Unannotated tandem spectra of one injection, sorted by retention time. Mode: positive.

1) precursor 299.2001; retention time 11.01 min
<95.0889, 100>
<109.0983, 62>
<134.0666, 34>
<171.0116, 54>
<173.0123, 39>
<239.1454, 38>
<245.0703, 80>
<266.0118, 44>
<281.0469, 40>
<283.2631, 35>

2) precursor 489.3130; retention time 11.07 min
<137.0448, 100>
<138.0455, 17>
<165.0564, 4>
<446.3387, 5>
<471.3415, 21>
<472.3430, 14>
<489.3126, 5>

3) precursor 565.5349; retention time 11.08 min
<281.2065, 15>
<281.2931, 16>
<282.2795, 78>
<283.2825, 15>
<299.3022, 19>
<309.3232, 19>
<310.3095, 100>
<311.3138, 25>
<327.3369, 14>
<343.2211, 8>

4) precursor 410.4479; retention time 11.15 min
<97.1000, 51>
<105.0712, 57>
<139.0030, 84>
<157.0618, 52>
<177.1636, 70>
<186.2187, 75>
<242.2805, 73>
<351.2259, 57>
<408.2799, 66>
<408.3051, 100>

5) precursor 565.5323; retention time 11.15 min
<123.0466, 9>
<281.2970, 28>
<282.2810, 78>
<283.2782, 22>
<299.3083, 22>
<309.3249, 18>
<310.3135, 100>
<311.2793, 9>
<311.3131, 31>
<327.3423, 16>

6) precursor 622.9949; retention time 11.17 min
<331.9547, 14>
<351.9583, 13>
<393.9707, 28>
<413.9771, 22>
<455.9872, 28>
<475.9915, 23>
<477.9875, 54>
<540.0060, 100>
<541.0021, 16>
<558.0146, 34>

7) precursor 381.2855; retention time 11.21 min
<121.1003, 8>
<150.0608, 9>
<291.1674, 21>
<318.2822, 49>
<333.2874, 8>
<336.2285, 23>
<346.2734, 100>
<347.2794, 12>
<361.2806, 9>
<363.2981, 12>

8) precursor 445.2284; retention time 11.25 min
<166.0480, 29>
<167.1095, 28>
<185.1124, 43>
<189.0163, 62>
<232.2103, 26>
<301.1372, 68>
<317.1372, 28>
<333.1318, 100>
<443.2428, 30>
<443.2803, 27>

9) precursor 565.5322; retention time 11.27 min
<281.2936, 14>
<282.2764, 78>
<283.2850, 11>
<299.3048, 16>
<300.3009, 8>
<309.3234, 10>
<310.3094, 100>
<311.3112, 37>
<327.3394, 10>

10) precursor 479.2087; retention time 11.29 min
<141.0148, 49>
<263.1240, 100>
<264.1293, 12>
<299.0627, 23>
<310.1241, 63>
<385.2356, 38>
<386.2354, 14>
<432.1935, 10>
<432.2392, 35>
<434.2037, 13>

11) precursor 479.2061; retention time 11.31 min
<123.1172, 15>
<141.0162, 35>
<263.1246, 100>
<294.1677, 12>
<310.1271, 33>
<311.1314, 14>
<385.2372, 37>
<432.2334, 14>
<434.2065, 16>
<477.2542, 9>

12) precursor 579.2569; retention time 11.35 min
<212.1602, 5>
<245.0813, 4>
<301.1395, 100>
<302.1446, 26>
<303.1637, 4>
<333.2736, 6>
<337.2309, 4>
<351.2874, 13>
<352.2924, 7>

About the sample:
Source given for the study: Colostethus panamansis
Acquired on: maXis
Run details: medium: R2A broth; extract: ethyl acetate; setting: ventral skin
Study: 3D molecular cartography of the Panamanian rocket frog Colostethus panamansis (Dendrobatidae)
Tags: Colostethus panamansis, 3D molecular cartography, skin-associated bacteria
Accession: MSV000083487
